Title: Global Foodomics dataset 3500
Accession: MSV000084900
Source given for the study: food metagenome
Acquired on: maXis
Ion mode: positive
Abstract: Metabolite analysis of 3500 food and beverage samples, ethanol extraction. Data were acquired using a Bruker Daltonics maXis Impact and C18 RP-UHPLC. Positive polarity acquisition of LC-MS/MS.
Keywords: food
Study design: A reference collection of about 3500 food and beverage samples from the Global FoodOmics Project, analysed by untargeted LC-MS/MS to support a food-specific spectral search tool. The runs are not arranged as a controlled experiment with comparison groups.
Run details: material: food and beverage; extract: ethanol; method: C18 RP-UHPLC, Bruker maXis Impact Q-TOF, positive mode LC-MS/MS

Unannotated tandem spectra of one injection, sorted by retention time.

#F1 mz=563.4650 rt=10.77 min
mzs = [282.2761, 310.3051, 561.3265, 561.3900, 563.4651]
intensities = [4, 5, 4, 2, 100]

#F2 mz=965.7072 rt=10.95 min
mzs = [335.2180, 336.2205, 337.2337, 630.4737, 651.4563, 652.4589, 653.4764, 654.4911, 687.4841, 688.4894, 962.6940, 963.6900, 965.7054]
intensities = [1, 1, 1, 1, 3, 1, 2, 1, 3, 1, 1, 1, 100]

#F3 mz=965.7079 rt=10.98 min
mzs = [335.2266, 653.4687, 685.4642, 686.4581, 687.4788, 962.6563, 963.6179, 963.6960, 965.7070]
intensities = [2, 3, 1, 2, 2, 2, 1, 7, 100]

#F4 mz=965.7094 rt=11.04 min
mzs = [277.2194, 335.2207, 336.2209, 653.4725, 654.4789, 655.4822, 685.4664, 686.4657, 963.6868, 965.7048]
intensities = [1, 3, 1, 3, 2, 1, 2, 1, 2, 100]

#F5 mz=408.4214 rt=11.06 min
mzs = [156.1391, 408.4214]
intensities = [36, 100]

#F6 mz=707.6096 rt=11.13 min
mzs = [101.0706, 573.4897, 704.5510, 705.5052, 705.5839, 707.6082]
intensities = [12, 11, 9, 5, 16, 100]

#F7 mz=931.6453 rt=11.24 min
mzs = [930.6149, 931.1230, 931.6422, 932.1449]
intensities = [19, 15, 86, 100]

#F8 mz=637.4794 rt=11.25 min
mzs = [636.6036, 637.4012, 637.4819]
intensities = [5, 10, 100]

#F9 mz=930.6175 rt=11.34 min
mzs = [475.2924, 599.5060, 649.4174, 707.4514, 823.5336, 928.1479, 930.6202]
intensities = [4, 2, 4, 2, 2, 3, 100]

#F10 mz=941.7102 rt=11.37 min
mzs = [137.1079, 335.2187, 629.4711, 630.4885, 685.4470, 941.7029]
intensities = [1, 2, 3, 2, 1, 100]

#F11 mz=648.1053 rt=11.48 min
mzs = [645.4223, 648.1044]
intensities = [3, 100]

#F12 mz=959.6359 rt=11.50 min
mzs = [157.1240, 200.1199, 417.2418, 475.2907, 533.3250, 563.3821, 591.3678, 649.4103, 707.4457, 765.4981, 881.5703, 957.1607, 957.6637, 959.6425]
intensities = [3, 2, 3, 4, 3, 3, 3, 3, 4, 3, 3, 3, 4, 100]

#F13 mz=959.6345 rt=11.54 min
mzs = [117.0905, 417.2395, 591.3725, 649.4066, 707.4526, 765.5110, 957.1578, 957.6581, 959.6376]
intensities = [4, 3, 4, 3, 4, 3, 3, 7, 100]

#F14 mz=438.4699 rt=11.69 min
mzs = [200.2039, 436.4589, 438.4679]
intensities = [6, 7, 100]

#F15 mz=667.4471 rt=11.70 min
mzs = [510.5661, 651.4239, 667.4481]
intensities = [4, 4, 100]

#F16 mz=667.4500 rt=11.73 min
mzs = [438.2855, 505.3347, 665.5310, 667.4511]
intensities = [3, 3, 5, 100]

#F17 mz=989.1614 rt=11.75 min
mzs = [99.0806, 157.0990, 475.2984, 533.3317, 707.4540, 708.4581, 737.4919, 881.5792, 986.1871, 989.1646]
intensities = [3, 5, 3, 3, 4, 3, 3, 4, 4, 100]

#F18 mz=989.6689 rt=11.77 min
mzs = [707.4515, 765.4879, 989.6718]
intensities = [4, 5, 100]

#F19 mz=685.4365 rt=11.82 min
mzs = [685.4365]
intensities = [100]

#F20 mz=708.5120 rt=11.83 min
mzs = [439.2076, 440.2103, 495.2671, 496.2705, 497.2742, 551.3293, 552.3332, 553.3378, 607.3920, 608.3965, 609.3989, 663.4536, 664.4572, 665.4606]
intensities = [13, 3, 68, 23, 5, 81, 37, 5, 98, 45, 11, 100, 46, 10]

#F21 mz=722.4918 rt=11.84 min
mzs = [439.2040, 495.2676, 496.2703, 551.3289, 552.3341, 553.3365, 607.3920, 608.3953, 609.3988, 663.4537, 664.4586, 665.4638, 685.4368, 686.4396]
intensities = [5, 29, 9, 41, 14, 3, 46, 18, 3, 34, 16, 3, 100, 28]

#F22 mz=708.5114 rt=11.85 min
mzs = [439.2012, 440.2148, 495.2675, 496.2725, 551.3300, 552.3322, 553.3341, 607.3918, 608.3942, 609.3956, 663.4534, 664.4562, 665.4601, 708.5080]
intensities = [10, 3, 60, 23, 78, 33, 6, 100, 40, 7, 84, 37, 9, 3]

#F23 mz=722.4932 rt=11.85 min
mzs = [439.2020, 495.2673, 496.2729, 551.3287, 552.3311, 553.3384, 607.3910, 608.3956, 609.4015, 663.4545, 664.4581, 665.4569, 685.4363, 686.4399]
intensities = [3, 25, 7, 34, 12, 3, 34, 14, 3, 24, 11, 2, 100, 26]

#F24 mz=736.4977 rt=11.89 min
mzs = [120.9665, 164.0099, 245.2278, 263.2357, 306.2813, 573.4857, 574.4907, 595.4764, 596.4717, 599.4123, 599.5042, 600.5084, 608.3871, 693.4419]
intensities = [14, 24, 4, 7, 5, 12, 8, 17, 7, 6, 100, 23, 4, 12]

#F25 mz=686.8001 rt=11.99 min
mzs = [438.2873, 615.5022, 616.5005, 670.7932, 683.4437, 686.7942]
intensities = [5, 8, 6, 7, 5, 100]

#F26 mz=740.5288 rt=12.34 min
mzs = [120.9670, 121.0949, 184.0740, 245.2225, 263.2385, 596.4794, 599.5043, 600.5120, 601.5034, 601.5285, 676.5839, 677.6010, 737.4929, 738.4946]
intensities = [5, 6, 20, 5, 7, 7, 100, 45, 6, 8, 11, 9, 11, 6]

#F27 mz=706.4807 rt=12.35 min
mzs = [705.4621, 705.8006, 706.1476, 706.4802, 706.8160]
intensities = [12, 7, 78, 100, 90]

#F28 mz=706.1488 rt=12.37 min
mzs = [561.4920, 562.4943, 706.1462]
intensities = [6, 7, 100]

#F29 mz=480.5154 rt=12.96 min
mzs = [242.2442, 480.5150]
intensities = [5, 100]

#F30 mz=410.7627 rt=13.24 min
mzs = [86.0970, 124.9998, 163.0155, 184.0736, 198.9689, 216.9801, 319.1951, 320.1994, 335.1917, 337.2057, 338.2093, 339.2102, 355.2163, 356.2208]
intensities = [7, 9, 13, 7, 4, 5, 18, 4, 5, 100, 21, 3, 17, 4]

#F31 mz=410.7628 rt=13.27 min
mzs = [86.0965, 125.0000, 163.0158, 180.9567, 184.0739, 216.9785, 319.1954, 320.1993, 335.1895, 337.2057, 338.2101, 339.2124, 355.2159, 356.2196]
intensities = [7, 7, 11, 4, 6, 3, 19, 3, 5, 100, 19, 4, 16, 3]

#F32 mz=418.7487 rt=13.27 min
mzs = [86.0967, 124.9999, 163.0157, 181.0265, 184.0740, 189.0068, 255.0697, 256.0043, 331.1374, 333.1531, 335.1675, 336.1714, 351.1621, 353.1761]
intensities = [16, 23, 35, 12, 36, 9, 11, 9, 14, 46, 100, 26, 23, 23]
